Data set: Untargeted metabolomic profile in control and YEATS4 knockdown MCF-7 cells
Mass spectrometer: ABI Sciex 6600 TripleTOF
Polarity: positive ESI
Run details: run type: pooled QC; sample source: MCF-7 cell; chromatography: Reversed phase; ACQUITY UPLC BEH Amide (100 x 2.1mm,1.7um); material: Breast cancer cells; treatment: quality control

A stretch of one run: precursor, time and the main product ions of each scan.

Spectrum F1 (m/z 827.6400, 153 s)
m/z: 184.0791; 656.4771; 768.5792; 809.6813; 104.1122; 185.0816; 597.4182; 86.1014; 638.4402; 711.5666; 825.0738
intensity: 100; 21; 9; 9; 7; 7; 7; 5; 5; 5; 5

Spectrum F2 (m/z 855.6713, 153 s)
m/z: 184.0811; 796.5820; 827.6513; 672.5766; 293.8338; 768.5637; 837.7126; 853.0356
intensity: 100; 40; 29; 11; 7; 7; 7; 7

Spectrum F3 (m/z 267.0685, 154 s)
m/z: 136.0704; 137.0706; 135.0232; 124.0357; 193.0506; 233.0887; 251.0014; 167.9208; 170.0693; 172.9644; 175.8356; 179.2323; 179.9782; 182.1339; 184.8391; 187.0390; 188.9022; 190.0784; 190.1986; 190.8931; 191.8983; 195.1417; 196.9796; 198.1451; 201.2392; 206.8338; 208.1821; 210.8388
intensity: 100; 100; 67; 33; 33; 33; 33; 29; 29; 29; 29; 29; 29; 29; 29; 29; 29; 29; 29; 29; 29; 29; 29; 29; 29; 29; 29; 29

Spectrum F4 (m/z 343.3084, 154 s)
m/z: 240.2426; 98.9189; 183.1843
intensity: 100; 7; 5

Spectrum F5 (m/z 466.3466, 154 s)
m/z: 466.3474; 104.1109; 294.3282; 240.1120; 184.0794; 181.0280; 312.3386; 44.0496; 240.2361; 86.1015; 448.3335; 125.0049; 83.0886; 98.9217; 111.1269; 136.0655; 155.0138; 166.0720; 392.3153
intensity: 100; 36; 29; 14; 12; 11; 9; 7; 7; 6; 6; 4; 3; 3; 3; 3; 3; 3; 3

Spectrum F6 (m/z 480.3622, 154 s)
m/z: 480.3663; 104.1080; 86.1002; 240.1120; 466.3474; 184.0775; 181.0318; 125.0002; 166.0702; 294.3234; 308.3476
intensity: 100; 33; 12; 10; 9; 6; 5; 3; 3; 2; 2

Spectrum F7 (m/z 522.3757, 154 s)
m/z: 184.0813; 480.3663
intensity: 100; 8

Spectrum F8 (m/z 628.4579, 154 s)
m/z: 184.0794; 628.4523; 104.1094; 610.4565; 522.3829; 86.0989; 569.3925; 348.0209; 522.6238
intensity: 100; 85; 39; 18; 9; 6; 6; 4; 4

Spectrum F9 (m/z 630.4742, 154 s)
m/z: 630.4832; 104.1080; 184.0775; 628.4487; 612.4721; 610.4739; 628.6249; 60.0773; 142.0093; 185.0760; 227.1875; 249.0304; 267.0749; 272.0727; 290.9240; 348.9942; 379.1252; 386.2760; 419.6917; 447.3996; 476.3244; 478.3509; 495.0085; 508.7193; 540.0256; 549.0869; 569.3723; 571.3761
intensity: 100; 61; 60; 32; 10; 6; 6; 3; 3; 3; 3; 3; 3; 3; 3; 3; 3; 3; 3; 3; 3; 3; 3; 3; 3; 3; 3; 3

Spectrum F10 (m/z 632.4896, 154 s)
m/z: 632.4927; 184.0794; 104.1080; 630.4832; 614.4806; 86.0963; 60.0784; 258.1250; 571.4030; 612.4721
intensity: 100; 31; 28; 10; 8; 3; 2; 2; 2; 2

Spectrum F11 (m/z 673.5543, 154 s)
m/z: 184.0813; 673.5509
intensity: 100; 9

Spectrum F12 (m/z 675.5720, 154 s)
m/z: 184.0813; 675.5731
intensity: 100; 8

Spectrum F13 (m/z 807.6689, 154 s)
m/z: 184.0813; 807.6720; 675.5731
intensity: 100; 24; 13

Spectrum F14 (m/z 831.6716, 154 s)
m/z: 184.0794; 831.6720; 807.6720
intensity: 100; 44; 20

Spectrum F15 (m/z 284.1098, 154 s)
m/z: 113.0403; 136.0671; 70.0314; 96.0150
intensity: 100; 35; 9; 5

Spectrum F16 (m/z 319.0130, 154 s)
m/z: 150.9896; 110.9818; 98.9790; 112.9985; 136.0671; 211.0919; 256.1599; 301.1374; 56.9662; 88.0080; 119.8919; 133.0853; 160.0674; 186.0562; 196.1717; 223.0169; 233.9413; 239.1308; 249.7739; 270.2630; 273.1331; 306.6669; 202.0814; 203.0314; 203.8674; 204.1062; 206.9349; 215.2242
intensity: 100; 80; 40; 40; 40; 40; 40; 40; 20; 20; 20; 20; 20; 20; 20; 20; 20; 20; 20; 20; 20; 20; 17; 17; 17; 17; 17; 17

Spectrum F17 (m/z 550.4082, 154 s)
m/z: 184.0775; 550.4116; 104.1094; 532.3975; 456.9265
intensity: 100; 18; 8; 8; 5

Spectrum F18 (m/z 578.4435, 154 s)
m/z: 578.4423; 184.0794; 104.1094; 560.4272; 258.1205; 550.4182; 60.0849; 86.0989
intensity: 100; 59; 59; 9; 5; 5; 3; 3

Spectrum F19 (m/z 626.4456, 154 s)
m/z: 626.4527; 104.1109; 184.0794; 578.4423; 347.0018; 608.4442; 267.0771; 324.7515; 419.2686; 560.4305; 47.9841; 57.0639; 61.0573; 77.8957; 80.9478; 84.0843; 86.1002; 157.1329; 205.0952; 252.1807; 258.1250; 264.2779; 289.0597; 313.0941; 327.7392; 371.1201; 380.9773; 382.0121
intensity: 100; 54; 34; 30; 7; 7; 5; 5; 5; 5; 2; 2; 2; 2; 2; 2; 2; 2; 2; 2; 2; 2; 2; 2; 2; 2; 2; 2

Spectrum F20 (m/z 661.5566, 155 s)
m/z: 184.0794; 661.5648
intensity: 100; 7

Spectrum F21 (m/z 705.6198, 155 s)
m/z: 184.0813; 705.6155
intensity: 100; 17

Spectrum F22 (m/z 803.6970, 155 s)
m/z: 184.0794; 705.6193; 803.7068
intensity: 100; 50; 12

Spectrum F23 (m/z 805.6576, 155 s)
m/z: 184.0794; 805.6523
intensity: 100; 43

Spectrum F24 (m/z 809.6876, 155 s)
m/z: 184.0832; 809.6823; 805.6603
intensity: 100; 45; 9

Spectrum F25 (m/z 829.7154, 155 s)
m/z: 184.0794; 829.7196; 809.6982; 185.0875; 811.6990
intensity: 100; 78; 24; 5; 5

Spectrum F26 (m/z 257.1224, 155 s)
m/z: 125.0738; 108.0461; 240.1007; 82.0680; 149.0288; 85.0301; 97.0324; 111.0571; 55.0197; 69.0375; 80.0600; 96.0479; 109.0579; 123.0592; 126.0786; 146.0314; 167.0893
intensity: 100; 81; 46; 18; 18; 15; 11; 11; 7; 7; 7; 7; 7; 7; 7; 7; 7

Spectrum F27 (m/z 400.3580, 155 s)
m/z: 85.0301; 400.3527; 60.0816; 341.2786; 136.0652; 239.2434
intensity: 100; 38; 14; 7; 5; 5

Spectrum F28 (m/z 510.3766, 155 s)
m/z: 184.0771; 400.3555; 85.0288; 510.3839; 60.0816; 104.1107; 125.0047; 167.9861; 239.2456; 341.2838; 414.9224; 458.2244; 459.1996; 492.3691
intensity: 100; 34; 13; 8; 5; 5; 5; 5; 5; 5; 5; 5; 5; 5

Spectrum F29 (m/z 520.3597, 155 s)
m/z: 184.0791; 136.0652
intensity: 100; 6

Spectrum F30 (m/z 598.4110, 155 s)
m/z: 598.4075; 184.0791; 104.1092; 580.3966; 240.1072; 354.2827; 502.3482; 502.5089; 52.0381; 67.0448; 81.0704; 86.0948; 91.0342; 136.0685; 177.0786; 208.1250; 219.0134; 258.0884; 262.0569; 329.9252; 371.0788; 373.7611; 431.1259; 432.2851; 459.9287; 462.7420; 482.2678; 509.3970
intensity: 100; 59; 41; 9; 6; 6; 6; 6; 3; 3; 3; 3; 3; 3; 3; 3; 3; 3; 3; 3; 3; 3; 3; 3; 3; 3; 3; 3

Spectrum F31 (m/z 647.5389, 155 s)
m/z: 184.0791; 647.5413
intensity: 100; 5

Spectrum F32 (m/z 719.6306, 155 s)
m/z: 184.0791; 185.0776
intensity: 100; 7

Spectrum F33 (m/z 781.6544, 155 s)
m/z: 184.0810; 262.0637; 719.5737; 86.0961; 185.0795
intensity: 100; 20; 12; 5; 5

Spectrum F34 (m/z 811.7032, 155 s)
m/z: 184.0791; 811.7056
intensity: 100; 59

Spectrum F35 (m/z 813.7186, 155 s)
m/z: 184.0810; 813.7168; 811.7015
intensity: 100; 63; 9

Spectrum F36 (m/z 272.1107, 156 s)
m/z: 136.0668; 119.0376
intensity: 100; 7

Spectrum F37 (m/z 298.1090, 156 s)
m/z: 136.0652
intensity: 100

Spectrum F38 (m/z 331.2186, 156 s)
m/z: 210.1920; 268.1848; 286.1967; 251.1547; 97.0117; 314.1886; 95.0848; 137.0457; 81.0716; 331.2156; 285.2085; 225.1349; 132.0139; 191.1453; 240.1834; 83.0871; 173.1379; 107.0871; 76.0229; 93.0729; 86.0062; 67.0563; 151.0619; 109.1049; 252.2070
intensity: 100; 80; 27; 26; 17; 16; 9; 8; 7; 7; 7; 7; 6; 5; 5; 5; 5; 5; 5; 5; 5; 5; 5; 4; 4

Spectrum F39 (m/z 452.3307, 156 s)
m/z: 452.3290; 104.1121; 85.0314; 136.0636; 240.1050; 86.0961; 123.0795; 181.0352; 184.0886; 280.3049; 344.2917; 44.9533; 98.9844; 125.0062; 143.1787; 147.0845; 166.0645; 177.1216; 295.3629; 320.1227; 372.2249; 392.1393; 409.2339; 422.2053; 434.3417; 446.1631; 449.1633; 327.0952
intensity: 100; 44; 17; 17; 17; 13; 8; 8; 8; 8; 8; 4; 4; 4; 4; 4; 4; 4; 4; 4; 4; 4; 4; 4; 4; 4; 4; 4

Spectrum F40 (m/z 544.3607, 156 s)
m/z: 184.0810; 485.2754; 544.3606; 146.9874; 452.3320; 86.1000; 104.1078; 339.2979
intensity: 100; 16; 12; 6; 6; 5; 5; 5

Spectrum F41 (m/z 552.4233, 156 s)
m/z: 552.4236; 184.0791; 104.1092; 534.4122; 544.3639; 475.3456; 485.2878
intensity: 100; 77; 66; 16; 9; 6; 6

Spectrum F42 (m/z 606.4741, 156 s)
m/z: 606.4688; 104.1092; 184.0771; 588.4622
intensity: 100; 40; 37; 12

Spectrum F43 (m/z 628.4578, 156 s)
m/z: 628.4512; 104.1092; 606.4722; 184.0791; 588.4792; 610.4623; 569.3780; 86.1026; 258.1087; 262.0591
intensity: 100; 64; 60; 40; 7; 7; 6; 3; 3; 3

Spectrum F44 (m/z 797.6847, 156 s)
m/z: 184.0791; 797.6807; 628.4582; 104.1150; 569.3813; 738.4740; 779.6916
intensity: 100; 52; 22; 5; 5; 5; 5

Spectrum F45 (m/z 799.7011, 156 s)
m/z: 184.0791; 799.7103; 136.0603; 797.6966; 185.0853
intensity: 100; 49; 6; 6; 4

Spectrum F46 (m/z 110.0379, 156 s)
m/z: 56.0545; 66.0327; 67.0599; 82.0542; 83.0655; 93.0568; 40.9866; 42.0360; 43.0295; 48.9734; 50.0184; 51.0173; 56.9885; 57.8896; 59.9630; 65.0293; 69.0493; 69.9338; 70.8843; 72.9653; 76.0353; 77.0139; 77.9044; 80.8846; 81.0439; 86.9014; 92.9212; 96.0632
intensity: 100; 100; 100; 100; 100; 100; 86; 86; 86; 86; 86; 86; 86; 86; 86; 86; 86; 86; 86; 86; 86; 86; 86; 86; 86; 86; 86; 86

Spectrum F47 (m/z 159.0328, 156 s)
m/z: 110.0392; 119.0378; 137.0492; 94.0423; 55.0312; 82.0427; 92.0279; 67.0311
intensity: 100; 84; 71; 33; 23; 16; 14; 4

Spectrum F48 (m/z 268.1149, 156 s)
m/z: 136.0655
intensity: 100

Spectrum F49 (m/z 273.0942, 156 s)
m/z: 137.0508; 136.0655
intensity: 100; 8

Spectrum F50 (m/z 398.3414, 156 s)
m/z: 137.0492; 85.0303; 398.3425
intensity: 100; 16; 14

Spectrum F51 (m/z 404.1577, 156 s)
m/z: 136.0671; 268.1140
intensity: 100; 16
